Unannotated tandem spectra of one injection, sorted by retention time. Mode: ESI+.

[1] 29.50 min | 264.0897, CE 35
Mz: [218.0319, 235.9754, 246.2393, 248.9994, 251.1530]
I: [3, 6, 8, 100, 3]

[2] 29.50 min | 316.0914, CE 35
Mz: [129.0856, 140.9571, 199.1654, 200.1144, 206.9447, 222.9820, 227.2338, 237.2376, 251.8299, 253.0254, 261.0223, 270.0785, 271.8866, 272.8990, 274.8832, 278.9351, 288.2479, 289.2373, 289.9124, 293.1035, 295.0536, 297.2916, 298.2523, 300.0897, 301.0176, 306.7507, 308.2861, 312.9681]
I: [7, 7, 7, 23, 10, 7, 11, 9, 10, 11, 86, 100, 31, 13, 63, 30, 22, 17, 13, 7, 12, 61, 80, 13, 32, 53, 39, 13]

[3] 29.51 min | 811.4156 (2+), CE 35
Mz: [308.2224, 666.0285, 666.9948, 679.8074, 680.5404, 681.4778, 722.6624, 723.6853, 727.6827, 728.5805, 736.3189, 737.0429, 737.9508, 788.0948, 789.1153, 792.8055, 793.5511, 794.6784, 801.6666, 994.4148, 995.5558, 1065.4594, 1066.4854, 1164.5269, 1165.5468, 1166.6498, 1221.5288, 1222.6620]
I: [4, 19, 6, 48, 51, 4, 19, 6, 8, 4, 92, 100, 6, 25, 9, 5, 13, 4, 11, 7, 5, 11, 8, 27, 19, 4, 11, 9]

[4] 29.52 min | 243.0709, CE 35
Mz: [88.0611, 119.1588, 120.9996, 143.0833, 144.9220, 157.0233, 163.9605, 165.8080, 171.8550, 173.1062, 182.0721, 183.9863, 185.0466, 187.0336, 189.2291, 194.1868, 197.0903, 198.2203, 199.1899, 201.1863, 202.0067, 211.1373, 216.1504, 217.2081, 222.0812, 225.2457, 235.0354, 235.8489]
I: [15, 5, 9, 5, 12, 16, 10, 4, 9, 13, 12, 8, 7, 17, 13, 10, 30, 6, 18, 5, 43, 7, 14, 4, 29, 100, 31, 17]

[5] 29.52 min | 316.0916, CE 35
Mz: [187.2087, 188.1774, 189.8934, 214.1937, 237.2039, 239.1843, 242.1870, 246.2904, 251.9922, 254.9935, 258.1498, 259.0667, 260.2754, 260.9589, 270.3079, 273.1586, 274.9950, 279.2235, 285.0950, 287.3054, 288.1628, 295.7078, 298.3681, 300.1936, 301.1060, 301.7988, 307.1757, 313.2402]
I: [16, 14, 11, 14, 16, 10, 18, 11, 16, 11, 16, 11, 20, 46, 21, 87, 68, 30, 15, 15, 77, 28, 100, 44, 45, 15, 24, 12]

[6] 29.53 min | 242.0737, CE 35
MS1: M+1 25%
Mz: [88.0487, 126.1222, 129.1505, 145.1060, 148.1250, 157.0324, 159.2098, 167.9959, 170.0728, 170.8340, 182.8869, 184.9854, 187.1227, 196.2317, 199.0534, 200.0943, 200.9254, 204.1525, 205.2379, 205.9272, 211.9957, 213.0116, 214.0341, 221.0913, 223.1571, 224.1206, 225.1881, 234.0869]
I: [32, 9, 5, 5, 19, 12, 9, 39, 17, 6, 9, 4, 4, 7, 18, 48, 47, 55, 4, 5, 14, 14, 35, 72, 14, 100, 19, 7]

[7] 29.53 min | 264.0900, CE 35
Mz: [180.0480, 181.0138, 217.9485, 236.0448, 245.3104, 246.2170, 247.7979, 249.0157, 250.9938]
I: [3, 4, 4, 4, 2, 10, 5, 100, 2]

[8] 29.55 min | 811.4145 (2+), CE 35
Mz: [308.1686, 456.2212, 538.2657, 665.8668, 666.5456, 680.0578, 680.9955, 722.4022, 723.1036, 727.6943, 728.5894, 736.5740, 737.5040, 787.8408, 788.5779, 793.1357, 793.9997, 801.6817, 994.3919, 995.5447, 1065.4607, 1066.5892, 1164.5144, 1165.5164, 1166.5325, 1221.5515, 1222.5619, 1223.6667]
I: [3, 2, 2, 7, 7, 50, 10, 7, 7, 4, 3, 100, 19, 10, 10, 7, 4, 7, 4, 3, 7, 4, 16, 11, 3, 7, 4, 2]

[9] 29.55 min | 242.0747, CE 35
Mz: [83.0168, 88.1245, 92.9680, 115.0076, 128.1572, 130.0993, 144.0840, 159.0424, 160.1193, 166.0792, 168.0655, 171.2018, 172.0500, 173.1519, 178.0294, 180.1658, 185.1710, 186.1393, 196.2438, 200.0684, 201.1561, 203.9871, 205.9783, 214.0073, 218.9204, 224.2336, 225.1082, 233.0016]
I: [21, 7, 25, 14, 14, 4, 10, 6, 6, 10, 27, 26, 6, 25, 15, 5, 41, 17, 41, 36, 100, 75, 51, 43, 42, 86, 28, 15]

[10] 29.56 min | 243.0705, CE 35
Mz: [77.0666, 88.1013, 93.0289, 109.0949, 115.9028, 119.0525, 145.1722, 149.1645, 160.8405, 169.2039, 177.1642, 184.1561, 191.9279, 195.1066, 197.0295, 199.1197, 201.7899, 206.1824, 210.9470, 211.9570, 212.9764, 214.1896, 215.1113, 219.9408, 225.1292, 226.0218, 229.1691, 232.1692]
I: [7, 5, 7, 12, 15, 9, 14, 8, 17, 6, 3, 14, 4, 9, 17, 20, 39, 8, 11, 5, 4, 14, 33, 23, 100, 6, 4, 9]

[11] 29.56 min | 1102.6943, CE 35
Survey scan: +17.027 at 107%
Mz: [339.1879, 485.2672, 486.2340, 487.1422, 504.2271, 505.1575, 515.3347, 607.3767, 608.3354, 633.4073, 638.4031, 647.2347, 648.3608, 665.2975, 666.3583, 712.6632, 746.2626, 860.4902, 891.7994, 892.4572, 893.4438, 971.4675, 989.2212, 1043.9468, 1044.6487, 1074.6223, 1083.8256, 1084.6040]
I: [9, 19, 18, 5, 5, 3, 6, 11, 4, 4, 4, 20, 32, 76, 100, 3, 5, 4, 5, 11, 8, 11, 7, 15, 19, 6, 9, 47]

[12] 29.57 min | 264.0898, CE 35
Mz: [179.9887, 181.0192, 218.1019, 223.0403, 234.9021, 235.9354, 246.2072, 248.9608, 251.0410, 254.9070]
I: [2, 2, 5, 2, 2, 9, 14, 100, 3, 3]

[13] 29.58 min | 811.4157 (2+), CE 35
Mz: [439.2566, 456.2657, 538.2934, 666.0540, 667.0056, 680.0771, 680.9158, 722.3989, 723.0580, 727.6877, 728.5416, 736.5843, 737.5025, 787.8172, 788.6030, 793.1797, 794.1105, 801.7592, 994.4594, 995.5523, 1065.4889, 1066.5333, 1164.5212, 1165.5144, 1166.6060, 1221.5470, 1222.5387, 1223.5973]
I: [3, 2, 2, 14, 3, 48, 7, 6, 8, 3, 3, 100, 20, 10, 14, 6, 4, 8, 4, 2, 7, 5, 14, 11, 3, 7, 4, 2]

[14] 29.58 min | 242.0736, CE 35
Mz: [88.0607, 95.8943, 102.0662, 106.0543, 129.8646, 138.1557, 159.1593, 167.9726, 169.9311, 176.0061, 178.0800, 183.9496, 196.1347, 197.0950, 197.8212, 201.0739, 204.0948, 205.1188, 206.1623, 206.9456, 211.9892, 214.0531, 215.0080, 218.7788, 222.0822, 223.1297, 224.0795, 226.0259]
I: [47, 21, 11, 11, 15, 11, 5, 5, 10, 9, 14, 6, 8, 12, 26, 94, 52, 20, 78, 16, 8, 89, 12, 21, 45, 8, 100, 22]

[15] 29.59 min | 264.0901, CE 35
Mz: [179.0502, 218.0445, 235.8949, 247.1794, 249.0486, 260.0066]
I: [2, 5, 5, 3, 100, 2]

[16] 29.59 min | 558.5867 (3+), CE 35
Mz: [456.0638, 456.7438, 462.2868, 462.9826, 465.7189, 471.6664, 503.2950, 504.0411, 509.5272, 533.1663, 537.2807, 537.9822, 543.1600, 546.9165, 583.3680, 680.4714, 693.0500, 698.1569, 707.0008]
I: [4, 7, 89, 9, 15, 100, 15, 2, 8, 2, 2, 3, 2, 30, 3, 3, 3, 2, 6]

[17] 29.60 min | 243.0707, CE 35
Mz: [88.9209, 109.0253, 110.9542, 140.0870, 157.0054, 170.0854, 172.1586, 175.0499, 183.1784, 187.0833, 196.8560, 198.2320, 199.1384, 201.9397, 210.0455, 211.2632, 216.0447, 219.1129, 220.0700, 220.9204, 223.2338, 225.2550, 227.2186, 233.9154]
I: [13, 13, 3, 3, 7, 3, 4, 16, 16, 17, 12, 11, 46, 20, 9, 10, 6, 9, 10, 15, 17, 100, 18, 42]

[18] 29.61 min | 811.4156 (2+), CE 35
Mz: [308.2437, 666.0505, 666.9238, 680.1080, 681.0169, 722.5847, 723.6330, 727.6839, 736.5850, 737.4910, 788.1289, 789.0687, 793.3766, 794.5875, 801.7087, 994.4948, 1065.4865, 1066.4957, 1164.5612, 1165.5767, 1166.5735, 1221.6042, 1222.6252]
I: [3, 16, 3, 45, 10, 13, 3, 5, 100, 21, 18, 3, 12, 2, 6, 4, 7, 4, 16, 10, 3, 7, 5]

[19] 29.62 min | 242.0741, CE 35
Mz: [95.1003, 110.9478, 129.8360, 144.1638, 154.9161, 156.9497, 168.0415, 176.1394, 185.1904, 196.0751, 196.8764, 198.0457, 200.9739, 203.9914, 206.2082, 207.1319, 210.2122, 212.1983, 214.0318, 219.0955, 223.0717, 224.1601, 225.2768, 227.1327, 229.7780]
I: [4, 9, 4, 6, 6, 5, 9, 4, 4, 11, 4, 12, 100, 9, 13, 13, 3, 5, 17, 2, 12, 65, 8, 5, 5]

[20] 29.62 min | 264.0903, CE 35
Mz: [179.9919, 181.0424, 217.9435, 235.9315, 246.2786, 249.0422, 260.0593]
I: [4, 3, 4, 6, 10, 100, 2]

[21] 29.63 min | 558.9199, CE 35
Mz: [433.8723, 456.4491, 462.3951, 465.2919, 465.9197, 471.7481, 497.2380, 498.1075, 503.4836, 509.3393, 510.1434, 537.3636, 543.7824, 546.1311, 546.9510]
I: [3, 6, 87, 2, 9, 100, 3, 2, 16, 9, 2, 4, 3, 2, 23]

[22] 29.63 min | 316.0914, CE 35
Mz: [134.0383, 137.1532, 144.1472, 177.1000, 203.2592, 204.1350, 213.0824, 218.2096, 221.8794, 225.9916, 245.7933, 255.2380, 256.1857, 260.9714, 270.1961, 272.0968, 272.9411, 273.8415, 274.8514, 279.2071, 288.0903, 297.3030, 298.3003, 299.1711, 299.9924, 301.0761, 306.9642, 309.0189]
I: [9, 20, 13, 29, 12, 8, 14, 11, 8, 12, 15, 28, 36, 32, 95, 15, 15, 31, 52, 17, 98, 53, 100, 23, 79, 22, 21, 8]

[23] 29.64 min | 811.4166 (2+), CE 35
Mz: [308.1704, 456.2406, 665.8333, 666.6093, 680.0666, 681.0368, 722.5956, 723.5754, 727.6197, 728.5721, 736.6037, 737.5531, 788.0907, 789.1263, 793.1362, 793.9828, 801.4075, 802.0551, 994.5413, 1065.4980, 1066.5905, 1164.5332, 1165.5869, 1166.6486, 1221.5426, 1222.5402]
I: [3, 2, 7, 5, 47, 10, 11, 2, 3, 2, 100, 18, 20, 4, 8, 6, 2, 4, 4, 7, 3, 15, 10, 4, 6, 5]

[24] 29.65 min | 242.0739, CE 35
Mz: [72.9533, 112.9803, 115.0812, 133.0585, 176.9792, 178.1631, 180.1114, 185.9826, 196.1739, 200.9541, 203.8414, 206.1159, 214.1658, 218.9535, 220.9171, 224.2466, 225.1957, 226.1748, 230.1070, 233.2896, 234.0851, 234.7320]
I: [2, 6, 3, 3, 3, 8, 6, 3, 25, 100, 26, 19, 12, 5, 12, 31, 22, 9, 6, 9, 6, 11]

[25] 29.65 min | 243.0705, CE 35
Mz: [127.0803, 141.9027, 146.8882, 161.1409, 170.0416, 173.1985, 187.0284, 197.0601, 199.0782, 199.9361, 201.2080, 201.9569, 202.9200, 206.0174, 210.9532, 215.0669, 220.1401, 223.0561, 225.1639, 229.0652, 230.9765, 236.1026]
I: [7, 4, 4, 3, 3, 11, 20, 27, 5, 18, 8, 22, 4, 5, 10, 20, 8, 7, 100, 12, 4, 5]

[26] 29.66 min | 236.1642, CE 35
Mz: [86.0993, 87.1240, 151.1074, 166.0523, 221.2422]
I: [66, 36, 8, 100, 3]

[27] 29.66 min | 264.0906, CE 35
Mz: [217.8999, 236.0510, 237.0177, 246.2632, 246.9603, 249.0057, 249.9729]
I: [6, 8, 3, 11, 4, 100, 2]

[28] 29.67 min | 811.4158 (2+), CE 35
Mz: [308.1405, 456.2844, 538.3200, 666.0607, 679.8691, 680.5535, 722.5685, 723.4569, 727.6193, 728.5778, 736.5872, 737.5936, 780.2724, 788.0381, 789.0420, 793.2391, 794.2764, 801.7755, 994.3813, 995.4175, 1065.4125, 1066.4897, 1164.5072, 1165.5593, 1166.6791, 1221.5231, 1222.4823]
I: [2, 2, 2, 13, 26, 25, 11, 3, 3, 2, 100, 14, 2, 15, 6, 7, 4, 7, 3, 2, 7, 4, 13, 10, 2, 7, 5]

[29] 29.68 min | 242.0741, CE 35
Mz: [88.0956, 95.0454, 96.9487, 99.9863, 113.8732, 122.1572, 129.9698, 138.1842, 142.0833, 150.0940, 158.1089, 160.1837, 164.0898, 176.0980, 182.0875, 183.1479, 185.1883, 192.1864, 196.2493, 198.2409, 199.1970, 200.9764, 203.9612, 206.1442, 209.0967, 219.0061, 220.1562, 230.1884]
I: [8, 13, 10, 7, 7, 9, 6, 14, 12, 11, 41, 8, 7, 9, 10, 21, 23, 12, 21, 22, 10, 100, 68, 25, 8, 8, 27, 22]

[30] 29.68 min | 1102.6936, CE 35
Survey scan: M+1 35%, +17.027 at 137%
Mz: [339.2758, 340.2457, 357.3067, 391.3777, 485.2960, 486.3001, 487.1437, 504.3194, 505.3588, 536.4331, 607.2717, 608.3566, 633.3253, 647.2963, 648.2864, 665.2808, 666.2983, 746.3090, 874.2773, 892.2812, 893.4194, 970.5524, 971.4739, 989.6287, 1044.1976, 1074.5547, 1083.3290, 1084.6207]
I: [6, 3, 4, 3, 19, 11, 6, 4, 6, 4, 5, 12, 3, 24, 26, 90, 100, 5, 3, 7, 7, 4, 8, 4, 45, 5, 8, 38]

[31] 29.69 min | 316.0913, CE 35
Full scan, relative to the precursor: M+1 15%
Mz: [200.0401, 202.1996, 208.8857, 211.9775, 213.9275, 219.0069, 225.1799, 227.9424, 231.2240, 244.1664, 256.2575, 259.9536, 261.0120, 269.2795, 269.9809, 273.1885, 275.0801, 279.1331, 287.0027, 287.9374, 288.8738, 292.8259, 297.0925, 298.1336, 300.0576, 300.9339, 307.1397, 308.0315]
I: [12, 14, 11, 23, 12, 11, 17, 9, 19, 12, 16, 11, 26, 10, 47, 40, 26, 10, 44, 71, 16, 25, 42, 100, 56, 41, 45, 35]

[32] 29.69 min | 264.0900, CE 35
Mz: [180.0950, 181.1224, 218.1095, 222.9189, 235.7926, 246.2979, 247.1691, 249.0171, 251.0908, 254.8481]
I: [5, 3, 7, 4, 7, 10, 3, 100, 3, 3]

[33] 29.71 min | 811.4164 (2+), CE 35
Mz: [308.1956, 456.2005, 666.1223, 667.0560, 679.8497, 680.5536, 681.4250, 722.6454, 723.6703, 727.5244, 728.2952, 736.5681, 737.3956, 738.0308, 788.1241, 788.9428, 793.1594, 794.2405, 801.7313, 994.5457, 995.5761, 1065.4633, 1066.5269, 1164.5156, 1165.5121, 1166.5958, 1221.5872, 1222.6279]
I: [4, 2, 13, 2, 32, 23, 2, 13, 3, 2, 3, 100, 15, 4, 18, 4, 9, 3, 6, 3, 2, 8, 5, 15, 11, 3, 6, 4]

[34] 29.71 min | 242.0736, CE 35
Mz: [93.0968, 94.9429, 129.1739, 130.0791, 155.9722, 157.0937, 169.1644, 171.1174, 179.0580, 187.1897, 196.0715, 196.9061, 198.1365, 200.0852, 201.0119, 204.1445, 205.0739, 206.0731, 214.1508, 219.0014, 221.0501, 222.1608, 223.2327, 224.2758, 229.8882, 232.9245, 233.8099, 235.1159]
I: [10, 10, 7, 12, 16, 20, 9, 9, 6, 6, 38, 24, 23, 16, 100, 37, 6, 28, 13, 23, 43, 14, 20, 54, 13, 19, 26, 11]

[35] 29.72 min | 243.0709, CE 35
Mz: [85.0053, 142.1452, 154.9333, 157.1369, 169.1698, 170.9958, 175.0577, 180.0397, 183.0388, 186.1713, 187.1279, 188.1346, 197.0492, 199.1241, 202.1115, 207.1458, 211.2247, 215.2251, 220.1544, 221.1658, 221.9275, 223.1415, 225.2283, 226.1990, 228.1419, 229.1546, 235.7494, 239.2095]
I: [7, 8, 9, 16, 42, 11, 14, 29, 35, 21, 35, 7, 29, 69, 52, 14, 13, 36, 35, 34, 7, 36, 100, 48, 10, 44, 88, 15]

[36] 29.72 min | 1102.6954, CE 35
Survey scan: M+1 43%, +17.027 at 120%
Mz: [339.2087, 340.2808, 372.2473, 485.3489, 486.2847, 487.2558, 504.2060, 505.2794, 535.6499, 598.2662, 607.2785, 608.3181, 647.3491, 648.3948, 665.3143, 666.3168, 746.3850, 835.4094, 860.3086, 875.4412, 892.4530, 893.4598, 971.4464, 989.6365, 1043.4456, 1044.4264, 1083.9818, 1084.6508]
I: [4, 3, 5, 18, 14, 6, 4, 5, 3, 4, 6, 7, 19, 23, 79, 100, 3, 5, 4, 3, 13, 7, 8, 5, 4, 27, 9, 36]

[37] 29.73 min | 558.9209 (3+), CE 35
Mz: [456.4105, 457.1342, 462.4729, 465.3995, 466.0934, 471.1146, 471.8085, 472.7574, 497.8686, 503.6083, 509.5452, 537.5237, 543.3466, 546.7383, 547.4699, 552.1471, 583.4498, 692.6833, 697.9286, 707.0722]
I: [11, 3, 84, 5, 7, 10, 100, 3, 2, 17, 10, 6, 4, 20, 9, 2, 3, 3, 3, 6]

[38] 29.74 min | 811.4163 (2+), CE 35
Mz: [308.2434, 666.0822, 667.0313, 680.1064, 681.0795, 722.6797, 723.5419, 728.0192, 736.5764, 737.5314, 788.0917, 789.1658, 793.2554, 794.1639, 801.9749, 994.5400, 1065.4709, 1066.4690, 1164.5549, 1165.5571, 1166.5552, 1221.6709, 1222.6089]
I: [3, 12, 4, 49, 9, 16, 3, 5, 100, 19, 19, 5, 10, 4, 5, 5, 6, 4, 12, 11, 3, 8, 4]

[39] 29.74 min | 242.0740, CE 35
Mz: [131.0124, 138.0433, 156.1010, 157.1246, 170.0428, 176.1914, 184.9457, 186.2197, 201.1504, 203.9592, 204.9647, 211.0043, 211.8117, 212.9527, 214.0792, 218.8770, 224.0713, 225.1232, 225.9795, 230.1160, 232.0236, 233.2917, 234.0280]
I: [6, 12, 7, 14, 3, 19, 11, 12, 97, 39, 14, 5, 2, 11, 32, 12, 100, 9, 6, 4, 2, 8, 4]

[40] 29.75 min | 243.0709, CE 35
Mz: [77.0966, 87.9757, 93.0869, 100.0989, 143.0396, 144.8864, 153.0449, 158.1746, 164.1311, 165.2113, 173.1383, 178.9939, 179.9949, 181.0760, 188.9051, 197.1633, 198.9782, 200.0461, 201.9893, 207.1686, 211.2606, 213.1023, 220.2259, 221.8471, 225.1493, 234.9162, 239.1392, 240.0908]
I: [4, 4, 4, 4, 6, 5, 3, 5, 9, 9, 25, 9, 3, 7, 5, 4, 5, 6, 26, 10, 6, 7, 10, 11, 100, 43, 4, 4]

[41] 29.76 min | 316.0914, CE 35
Mz: [123.0751, 179.9932, 185.1136, 187.2208, 200.2200, 222.2428, 227.9652, 244.1289, 251.2026, 255.2838, 257.1425, 260.1433, 261.1551, 261.8516, 270.0844, 271.2543, 273.2380, 274.3392, 274.9767, 277.1171, 287.1137, 288.0560, 294.1928, 297.1631, 298.2171, 300.2271, 301.3251, 308.2980]
I: [11, 10, 11, 14, 12, 17, 28, 14, 11, 13, 16, 44, 28, 22, 82, 14, 75, 30, 15, 20, 36, 24, 19, 57, 100, 74, 16, 36]

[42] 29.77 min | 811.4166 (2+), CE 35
Mz: [308.2018, 666.0422, 666.9213, 679.8089, 680.5242, 681.4361, 714.6207, 722.6428, 723.4431, 727.5336, 728.1995, 736.3092, 737.0150, 737.8848, 788.1703, 789.0134, 793.2613, 794.2241, 801.7137, 994.3796, 1065.4551, 1066.4905, 1164.5559, 1165.4791, 1166.5251, 1221.5847, 1222.6482, 1223.6760]
I: [4, 15, 4, 40, 40, 4, 3, 18, 4, 3, 5, 82, 100, 7, 27, 4, 12, 3, 9, 8, 9, 7, 22, 13, 6, 11, 5, 5]

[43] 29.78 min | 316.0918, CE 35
Mz: [162.0438, 177.2235, 197.0407, 221.9164, 228.2447, 232.1259, 255.0155, 256.1425, 258.2892, 260.2748, 261.0356, 270.0143, 273.1816, 274.0580, 274.9020, 281.2829, 284.9855, 287.6967, 292.8207, 295.2792, 295.9090, 297.2208, 298.2569, 299.9501, 301.0757, 304.8766, 306.9351, 307.8057]
I: [9, 13, 8, 20, 9, 10, 19, 13, 18, 11, 39, 51, 41, 18, 61, 15, 10, 32, 15, 25, 11, 52, 100, 27, 10, 9, 12, 25]

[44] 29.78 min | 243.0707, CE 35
Mz: [76.8851, 87.9334, 106.0330, 123.1484, 158.0406, 163.0525, 179.9160, 183.1142, 184.8781, 187.1621, 192.9234, 197.0055, 197.9860, 198.8597, 200.0728, 201.2148, 202.1373, 205.0784, 206.8339, 212.2438, 213.1041, 214.8282, 221.9432, 222.8452, 228.0433, 235.1027, 235.8480]
I: [2, 4, 3, 7, 10, 4, 9, 10, 20, 9, 3, 5, 7, 17, 4, 33, 15, 5, 6, 11, 14, 13, 9, 5, 10, 100, 12]

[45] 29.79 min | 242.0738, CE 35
Mz: [88.1105, 102.0837, 138.0585, 142.1680, 150.9615, 153.9684, 155.1184, 157.0501, 167.9913, 172.2087, 175.7989, 196.0023, 199.1433, 200.8872, 203.9523, 206.1806, 210.1570, 214.0037, 215.0777, 218.7717, 220.1245, 221.1207, 221.7415, 224.0947, 225.2205, 229.8896, 233.0386, 238.1116]
I: [4, 4, 2, 4, 3, 4, 4, 6, 2, 5, 4, 5, 9, 100, 30, 8, 8, 7, 5, 13, 5, 24, 28, 40, 11, 4, 4, 8]

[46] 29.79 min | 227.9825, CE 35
Mz: [165.1406, 165.9908, 182.1292, 184.0689, 186.9459, 197.9434, 200.1945, 205.0145, 207.1946, 209.1545, 210.1252, 211.0498, 212.1222, 213.1633, 215.0064]
I: [4, 3, 3, 4, 100, 2, 5, 3, 12, 6, 17, 29, 50, 3, 3]

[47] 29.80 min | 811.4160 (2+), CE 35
Mz: [308.2827, 456.1786, 538.3132, 666.0793, 666.9793, 680.0850, 680.9752, 722.3829, 723.0760, 727.9739, 736.5715, 737.5203, 788.1659, 789.1566, 793.0731, 793.9885, 801.6202, 994.5206, 1065.5059, 1066.4780, 1164.5322, 1165.5833, 1166.5356, 1221.5605, 1222.5928]
I: [3, 2, 2, 14, 3, 56, 10, 8, 8, 6, 100, 21, 24, 4, 9, 4, 6, 4, 7, 4, 18, 10, 3, 7, 5]

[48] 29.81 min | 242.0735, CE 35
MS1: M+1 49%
Mz: [69.9260, 72.9532, 122.1455, 122.9707, 130.1616, 133.9061, 153.9363, 165.9590, 169.1875, 171.0879, 176.1248, 177.1925, 185.7905, 195.0497, 198.9894, 200.9748, 202.1304, 203.9999, 206.2531, 212.2156, 213.2129, 214.1558, 218.8602, 222.9130, 224.2188, 225.1160, 232.7316, 235.1889]
I: [6, 9, 13, 8, 9, 9, 11, 7, 14, 14, 14, 17, 17, 9, 54, 23, 10, 37, 23, 19, 14, 36, 10, 29, 100, 15, 18, 17]

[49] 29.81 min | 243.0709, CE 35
Mz: [77.0648, 88.0572, 102.0699, 144.0714, 149.1517, 158.1499, 159.0218, 160.9617, 165.2075, 169.2067, 183.2160, 184.9522, 195.8128, 197.0210, 199.1090, 204.8506, 206.0709, 208.1504, 211.0576, 214.9189, 216.1371, 216.8483, 225.2125, 226.2555, 229.0309, 233.8646, 235.2001, 236.1822]
I: [12, 12, 9, 6, 6, 9, 7, 9, 7, 8, 8, 5, 4, 20, 32, 6, 6, 15, 15, 15, 6, 7, 100, 8, 8, 59, 77, 9]

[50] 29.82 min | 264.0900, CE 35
Mz: [218.0000, 235.8212, 249.0099]
I: [4, 5, 100]

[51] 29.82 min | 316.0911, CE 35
Mz: [135.1076, 204.2420, 213.1933, 215.1118, 232.2040, 255.1272, 261.0318, 262.1490, 270.1143, 272.6951, 275.1265, 279.0150, 282.2917, 286.1536, 287.2454, 288.1011, 288.8532, 293.0145, 294.3334, 295.0043, 297.6899, 298.3617, 299.2850, 300.1349, 301.1931, 302.9325, 306.6987, 311.2133]
I: [23, 20, 13, 22, 24, 43, 80, 17, 71, 100, 53, 25, 13, 34, 29, 75, 15, 52, 68, 37, 84, 91, 11, 43, 26, 30, 35, 11]

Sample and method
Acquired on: LTQ-FT (Thermo Fisher Scientific)
Sample: blank injection
Title: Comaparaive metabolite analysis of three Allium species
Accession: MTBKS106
